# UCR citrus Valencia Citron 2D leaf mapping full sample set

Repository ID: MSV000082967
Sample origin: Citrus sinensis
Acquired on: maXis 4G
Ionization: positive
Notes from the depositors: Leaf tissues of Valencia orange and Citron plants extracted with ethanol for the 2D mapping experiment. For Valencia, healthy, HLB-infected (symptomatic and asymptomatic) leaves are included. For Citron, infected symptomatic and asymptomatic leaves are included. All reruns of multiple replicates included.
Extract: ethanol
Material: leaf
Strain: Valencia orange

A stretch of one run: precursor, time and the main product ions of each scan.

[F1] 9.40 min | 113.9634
74.933; 2% / 89.967; 3% / 90.947; 29% / 91.002; 19% / 92.000; 5% / 100.007; 4% / 100.944; 10% / 101.004; 3% / 101.933; 2% / 102.003; 2% / 103.010; 10% / 108.954; 2% / 113.963; 100%

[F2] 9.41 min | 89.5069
77.001; 5% / 77.998; 15% / 82.995; 2% / 86.006; 9% / 87.004; 100%

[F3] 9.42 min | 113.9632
81.996; 3% / 89.952; 5% / 90.947; 35% / 91.000; 17% / 99.005; 3% / 100.006; 3% / 100.945; 8% / 101.005; 7% / 102.015; 6% / 108.958; 12% / 113.964; 100%

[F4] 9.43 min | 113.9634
81.997; 2% / 87.992; 2% / 90.947; 30% / 91.000; 18% / 92.000; 8% / 93.961; 2% / 99.006; 4% / 100.942; 6% / 101.941; 1% / 104.005; 3% / 108.958; 7% / 109.940; 2% / 113.963; 100%

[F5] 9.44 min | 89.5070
77.998; 11% / 78.998; 2% / 82.997; 2% / 86.006; 5% / 87.004; 100% / 87.040; 2% / 88.004; 2%

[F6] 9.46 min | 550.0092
133.967; 22% / 167.004; 6% / 182.974; 8% / 221.136; 7% / 360.869; 6% / 384.332; 6% / 422.687; 7% / 427.878; 7% / 447.216; 7% / 476.280; 8% / 483.758; 6% / 488.681; 8% / 525.972; 7% / 526.990; 100% / 527.209; 7% / 527.496; 8% / 527.660; 7% / 527.979; 13% / 536.998; 8% / 538.510; 10% / 539.014; 6% / 539.466; 7%

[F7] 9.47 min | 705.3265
309.084; 3% / 433.206; 5% / 445.166; 3% / 447.220; 7% / 448.225; 4% / 475.212; 17% / 476.214; 7% / 489.234; 2% / 503.201; 5% / 504.205; 3% / 521.245; 5% / 522.234; 3% / 533.212; 3% / 535.235; 17% / 536.237; 8% / 537.249; 2% / 548.248; 4% / 549.245; 5% / 607.253; 3% / 608.265; 100% / 609.266; 34% / 610.267; 7%

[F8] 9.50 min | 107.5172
77.001; 30% / 86.007; 100% / 95.011; 82% / 98.951; 60%

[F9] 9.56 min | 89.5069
77.999; 8% / 81.940; 2% / 82.999; 2% / 86.006; 11% / 87.003; 100% / 87.101; 1% / 87.947; 1% / 88.006; 2%

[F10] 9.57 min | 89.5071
77.998; 6% / 81.998; 2% / 86.006; 5% / 87.004; 100% / 88.005; 2%

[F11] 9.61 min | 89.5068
77.000; 2% / 77.999; 9% / 79.001; 2% / 82.993; 1% / 86.006; 4% / 87.004; 100% / 88.006; 3%

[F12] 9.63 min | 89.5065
77.998; 10% / 78.996; 2% / 86.005; 8% / 87.004; 100% / 88.005; 2%

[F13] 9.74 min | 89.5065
77.998; 8% / 86.004; 9% / 87.004; 100% / 88.004; 2%

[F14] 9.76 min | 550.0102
97.099; 14% / 117.989; 13% / 133.971; 11% / 174.979; 12% / 226.115; 17% / 232.923; 10% / 256.972; 10% / 304.350; 12% / 330.966; 11% / 383.330; 21% / 438.196; 14% / 461.988; 10% / 498.811; 11% / 506.121; 13% / 507.465; 11% / 509.215; 11% / 526.988; 100% / 527.480; 14% / 527.973; 10% / 531.497; 13% / 538.505; 14% / 539.509; 11%

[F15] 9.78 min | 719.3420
223.123; 4% / 298.825; 4% / 327.158; 4% / 335.322; 4% / 377.149; 3% / 380.893; 3% / 447.214; 8% / 475.216; 15% / 476.229; 8% / 520.241; 4% / 548.241; 6% / 549.262; 12% / 550.258; 11% / 551.262; 4% / 608.740; 4% / 612.213; 4% / 621.269; 7% / 622.281; 100% / 623.285; 29% / 624.297; 5% / 625.281; 4% / 699.475; 4%

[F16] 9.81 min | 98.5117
78.000; 5% / 80.938; 6% / 86.002; 6% / 87.004; 100% / 88.003; 13% / 89.940; 3% / 90.008; 7% / 90.947; 8% / 91.946; 3% / 96.009; 63% / 97.009; 5%

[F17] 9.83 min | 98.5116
77.999; 19% / 82.997; 5% / 86.005; 6% / 86.902; 2% / 87.003; 100% / 90.943; 4% / 91.070; 5% / 92.000; 5% / 96.009; 67% / 96.053; 3% / 96.086; 3% / 97.009; 6%

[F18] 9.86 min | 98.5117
77.996; 6% / 82.998; 3% / 87.004; 100% / 88.954; 5% / 89.114; 4% / 89.942; 5% / 90.009; 6% / 90.096; 2% / 90.957; 4% / 91.964; 2% / 95.011; 8% / 96.011; 71% / 96.996; 6%

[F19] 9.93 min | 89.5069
77.999; 9% / 86.005; 3% / 86.921; 2% / 87.004; 100% / 88.001; 2%

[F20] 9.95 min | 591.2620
221.109; 3% / 401.181; 4% / 431.181; 5% / 433.274; 3% / 444.216; 6% / 445.211; 3% / 457.204; 3% / 458.246; 4% / 459.214; 4% / 459.254; 3% / 472.224; 6% / 473.215; 3% / 487.251; 12% / 488.249; 6% / 514.318; 3% / 523.894; 3% / 526.721; 4% / 531.243; 13% / 532.257; 5% / 550.899; 3% / 582.270; 3% / 591.259; 100%

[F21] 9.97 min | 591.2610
415.198; 10% / 419.215; 7% / 433.262; 7% / 434.238; 10% / 445.195; 9% / 445.255; 6% / 448.218; 7% / 458.211; 6% / 459.227; 10% / 460.222; 18% / 461.222; 9% / 472.223; 6% / 474.234; 6% / 487.245; 18% / 492.240; 6% / 505.213; 14% / 506.226; 8% / 531.238; 6% / 532.246; 6% / 533.273; 11% / 534.255; 7% / 591.262; 100%

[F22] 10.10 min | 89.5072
77.998; 9% / 79.018; 4% / 86.006; 7% / 87.004; 100% / 87.073; 2%

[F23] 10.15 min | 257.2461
81.069; 55% / 89.059; 57% / 109.104; 59% / 113.097; 47% / 115.925; 37% / 121.101; 43% / 125.097; 27% / 150.971; 100% / 155.971; 26% / 159.137; 47% / 163.147; 47% / 173.000; 63% / 173.961; 45% / 191.972; 45% / 192.977; 43% / 201.184; 51% / 216.966; 33% / 217.988; 41%

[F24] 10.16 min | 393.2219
151.020; 8% / 189.039; 8% / 307.136; 26% / 309.154; 11% / 310.164; 11% / 311.171; 28% / 325.148; 12% / 327.163; 32% / 328.180; 9% / 329.178; 72% / 330.178; 20% / 345.182; 16% / 346.194; 13% / 347.189; 100% / 348.193; 21% / 349.192; 18% / 350.189; 11% / 352.191; 12% / 365.201; 32% / 370.203; 28% / 371.214; 9% / 372.209; 14%

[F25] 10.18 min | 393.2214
174.988; 10% / 189.005; 6% / 189.030; 6% / 199.002; 8% / 255.086; 11% / 307.137; 10% / 309.152; 8% / 311.162; 13% / 312.171; 14% / 325.150; 13% / 327.167; 15% / 328.164; 12% / 329.177; 61% / 330.186; 15% / 331.184; 7% / 346.196; 12% / 347.188; 100% / 348.195; 14% / 349.187; 8% / 352.198; 10% / 365.201; 16% / 370.207; 42%

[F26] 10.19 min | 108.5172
77.996; 28% / 86.006; 10% / 87.003; 100% / 95.011; 6% / 96.007; 47% / 98.014; 12% / 98.945; 14% / 99.949; 9% / 100.948; 7% / 105.011; 6%

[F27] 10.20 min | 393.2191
142.966; 13% / 184.977; 10% / 201.054; 13% / 257.087; 14% / 299.119; 12% / 311.169; 28% / 327.161; 30% / 328.171; 16% / 329.180; 94% / 330.178; 14% / 335.166; 12% / 347.185; 100% / 348.192; 22% / 349.192; 23% / 351.197; 20% / 352.192; 15% / 353.196; 16% / 367.204; 14% / 370.205; 41% / 384.958; 11% / 388.210; 22% / 391.330; 11%

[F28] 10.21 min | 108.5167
77.999; 11% / 80.941; 7% / 82.998; 4% / 85.009; 6% / 86.005; 17% / 87.003; 100% / 95.012; 12% / 96.009; 50% / 98.013; 20% / 98.946; 5% / 99.015; 4% / 99.941; 4% / 100.010; 5%

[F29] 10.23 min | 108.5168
77.999; 12% / 80.939; 9% / 85.992; 7% / 86.006; 27% / 87.004; 100% / 90.953; 2% / 96.010; 85% / 98.012; 4% / 98.946; 7% / 99.009; 7% / 99.948; 11% / 106.017; 3%

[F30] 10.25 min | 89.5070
76.999; 6% / 78.000; 14% / 81.995; 4% / 86.007; 5% / 87.004; 100% / 88.000; 5%

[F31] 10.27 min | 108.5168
80.941; 9% / 82.928; 7% / 86.004; 6% / 86.953; 5% / 87.004; 100% / 90.936; 4% / 96.011; 33% / 98.013; 6% / 99.918; 4% / 99.951; 13% / 104.017; 7% / 105.014; 6%

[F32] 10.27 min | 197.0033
111.985; 18% / 117.951; 10% / 131.972; 11% / 132.956; 55% / 133.961; 11% / 133.974; 13% / 150.962; 26% / 153.955; 12% / 154.947; 12% / 154.989; 11% / 155.974; 51% / 157.942; 14% / 162.991; 11% / 169.980; 13% / 172.992; 13% / 173.984; 100% / 174.986; 24% / 175.949; 20% / 175.983; 35% / 182.988; 14% / 186.970; 15% / 191.967; 12%

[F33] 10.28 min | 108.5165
77.000; 26% / 80.940; 12% / 86.006; 13% / 87.004; 100% / 90.946; 5% / 95.011; 6% / 96.008; 54% / 98.012; 9% / 98.950; 10% / 99.948; 5% / 104.002; 7% / 105.013; 8% / 106.009; 7%

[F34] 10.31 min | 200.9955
87.947; 7% / 99.948; 13% / 115.979; 15% / 116.983; 7% / 118.945; 7% / 128.951; 10% / 130.968; 8% / 131.969; 7% / 131.989; 6% / 133.955; 6% / 136.956; 11% / 147.968; 6% / 149.986; 8% / 156.986; 8% / 159.930; 11% / 159.970; 43% / 176.962; 9% / 177.151; 8% / 177.979; 100% / 178.980; 16% / 195.966; 11% / 196.947; 7%

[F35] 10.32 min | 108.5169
77.002; 7% / 78.000; 4% / 86.009; 6% / 87.004; 100% / 91.961; 2% / 95.011; 18% / 96.009; 37% / 98.014; 19% / 98.949; 9% / 99.941; 2%

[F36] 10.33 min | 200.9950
102.946; 10% / 115.963; 10% / 115.983; 18% / 119.919; 12% / 128.949; 13% / 129.966; 12% / 135.948; 15% / 141.969; 10% / 142.939; 17% / 147.964; 22% / 150.984; 10% / 153.962; 16% / 158.963; 14% / 159.969; 100% / 166.983; 11% / 176.954; 12% / 176.984; 20% / 177.954; 25% / 177.978; 91% / 178.972; 15% / 178.997; 16% / 179.980; 10%

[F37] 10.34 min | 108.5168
77.983; 6% / 77.998; 9% / 80.939; 7% / 86.008; 7% / 87.004; 100% / 87.068; 4% / 87.093; 3% / 88.949; 2% / 89.007; 3% / 89.963; 3% / 90.945; 7% / 95.011; 14% / 96.006; 17% / 97.009; 4% / 98.011; 4% / 98.949; 15% / 99.946; 4% / 104.021; 6%

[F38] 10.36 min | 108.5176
77.999; 37% / 80.939; 20% / 82.997; 17% / 86.009; 31% / 87.003; 87% / 89.951; 13% / 90.950; 11% / 95.010; 31% / 96.008; 100% / 98.015; 27% / 98.947; 21% / 99.015; 30% / 100.943; 7%

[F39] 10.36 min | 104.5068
90.926; 10% / 92.002; 100% / 93.004; 24% / 94.937; 14% / 99.027; 30%

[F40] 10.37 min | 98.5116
77.996; 17% / 80.937; 12% / 86.009; 28% / 87.003; 62% / 88.003; 21% / 90.006; 15% / 90.949; 6% / 95.012; 4% / 96.010; 100% / 97.011; 14%

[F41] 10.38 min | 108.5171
77.998; 7% / 82.992; 5% / 86.005; 23% / 87.004; 100% / 90.947; 7% / 95.013; 13% / 96.009; 47% / 98.947; 9% / 99.948; 3% / 105.019; 7%

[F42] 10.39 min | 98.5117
77.001; 8% / 77.996; 8% / 86.005; 14% / 87.004; 100% / 90.940; 6% / 95.010; 9% / 96.009; 80%

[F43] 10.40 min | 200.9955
89.962; 23% / 100.891; 10% / 101.963; 22% / 102.950; 10% / 115.976; 28% / 117.915; 10% / 123.967; 11% / 125.965; 12% / 128.937; 9% / 130.956; 9% / 131.975; 27% / 132.938; 13% / 141.931; 10% / 148.937; 10% / 149.988; 29% / 150.956; 11% / 154.990; 10% / 159.969; 26% / 175.987; 11% / 177.943; 18% / 177.980; 100% / 195.974; 10%

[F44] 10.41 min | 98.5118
77.999; 44% / 86.009; 30% / 87.003; 100% / 88.006; 15% / 88.951; 7% / 89.001; 10% / 89.963; 7% / 96.008; 86% / 97.009; 43%

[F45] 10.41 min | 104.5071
91.998; 100% / 92.999; 66%

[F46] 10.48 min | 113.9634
81.994; 8% / 82.994; 4% / 90.947; 21% / 91.000; 30% / 100.007; 7% / 102.956; 7% / 103.007; 14% / 104.006; 8% / 105.950; 5% / 108.949; 8% / 111.014; 8% / 113.963; 100%

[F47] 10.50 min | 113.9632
74.939; 4% / 81.995; 21% / 90.947; 27% / 91.002; 36% / 92.999; 7% / 99.003; 6% / 100.007; 16% / 100.942; 13% / 101.011; 11% / 102.009; 8% / 103.010; 10% / 104.013; 5% / 108.958; 5% / 113.963; 100%

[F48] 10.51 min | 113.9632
89.964; 4% / 90.946; 37% / 91.001; 28% / 91.999; 14% / 100.006; 7% / 100.945; 15% / 103.005; 8% / 108.957; 11% / 111.017; 9% / 113.964; 100%

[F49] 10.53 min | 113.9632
81.995; 7% / 82.077; 4% / 89.949; 6% / 90.946; 60% / 91.001; 65% / 91.998; 10% / 92.944; 7% / 93.061; 8% / 97.031; 11% / 99.946; 7% / 100.003; 20% / 100.943; 13% / 101.005; 15% / 103.011; 20% / 104.011; 9% / 108.957; 18% / 113.963; 100%

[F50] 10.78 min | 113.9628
81.998; 16% / 90.946; 14% / 91.001; 71% / 91.999; 47% / 100.003; 31% / 100.944; 9% / 100.962; 8% / 103.007; 14% / 104.011; 13% / 104.068; 3% / 110.009; 8% / 113.962; 100%

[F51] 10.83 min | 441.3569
83.075; 6% / 147.189; 6% / 173.142; 6% / 178.981; 5% / 192.967; 8% / 206.950; 4% / 224.937; 8% / 253.100; 5% / 259.239; 5% / 259.994; 6% / 317.881; 10% / 322.785; 5% / 335.817; 4% / 338.966; 4% / 344.672; 9% / 347.851; 7% / 360.097; 7% / 402.785; 5% / 409.838; 4% / 421.208; 11% / 434.258; 5% / 441.356; 100%

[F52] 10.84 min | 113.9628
90.946; 79% / 91.000; 100% / 91.998; 44% / 92.945; 8% / 100.005; 73% / 101.006; 14% / 102.008; 15% / 103.011; 12% / 111.017; 12% / 113.962; 79%

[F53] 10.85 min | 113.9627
82.995; 10% / 83.050; 10% / 86.992; 13% / 91.002; 100% / 101.005; 23% / 102.009; 48% / 103.010; 28% / 104.005; 15% / 113.963; 45%

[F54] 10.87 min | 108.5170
77.000; 23% / 80.937; 30% / 87.003; 79% / 89.010; 42% / 96.010; 63% / 98.948; 100%

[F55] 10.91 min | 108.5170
80.939; 19% / 87.003; 100% / 96.004; 32% / 98.014; 61% / 98.947; 17% / 99.948; 16%

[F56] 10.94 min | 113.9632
74.987; 15% / 83.059; 9% / 89.950; 14% / 90.946; 13% / 90.963; 16% / 91.001; 100% / 91.999; 11% / 100.006; 13% / 104.007; 33% / 111.015; 11% / 113.964; 76%

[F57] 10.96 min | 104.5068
90.948; 100%

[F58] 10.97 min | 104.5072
91.999; 48% / 92.499; 56% / 102.004; 100% / 102.343; 27% / 104.505; 44%

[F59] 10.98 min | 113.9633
82.001; 22% / 83.059; 15% / 83.994; 14% / 89.951; 44% / 90.000; 20% / 90.949; 10% / 90.999; 100% / 91.991; 17% / 96.047; 16% / 99.953; 13% / 100.008; 25% / 100.941; 17% / 102.006; 19% / 103.010; 22% / 113.964; 69%

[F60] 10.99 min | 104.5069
91.999; 100%

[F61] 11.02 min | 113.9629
80.995; 11% / 89.945; 9% / 90.951; 9% / 90.999; 100% / 100.006; 34% / 102.008; 22% / 103.009; 85% / 107.960; 10%

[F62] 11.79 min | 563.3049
299.310; 2% / 310.315; 4% / 311.308; 2% / 405.210; 6% / 419.225; 4% / 420.223; 4% / 433.204; 5% / 434.197; 4% / 434.232; 3% / 435.255; 9% / 436.250; 3% / 442.225; 2% / 447.220; 10% / 448.230; 4% / 449.280; 2% / 461.238; 4% / 462.235; 4% / 518.274; 2% / 535.268; 6% / 535.315; 4% / 536.307; 3% / 563.303; 100%

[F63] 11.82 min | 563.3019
185.785; 1% / 292.973; 1% / 309.317; 1% / 310.310; 3% / 311.143; 1% / 364.198; 1% / 419.219; 2% / 421.246; 1% / 433.228; 1% / 434.215; 2% / 435.250; 5% / 447.221; 3% / 448.211; 2% / 461.232; 3% / 507.270; 2% / 517.263; 1% / 535.253; 1% / 535.294; 2% / 536.294; 1% / 560.307; 1% / 560.388; 1% / 563.303; 100%
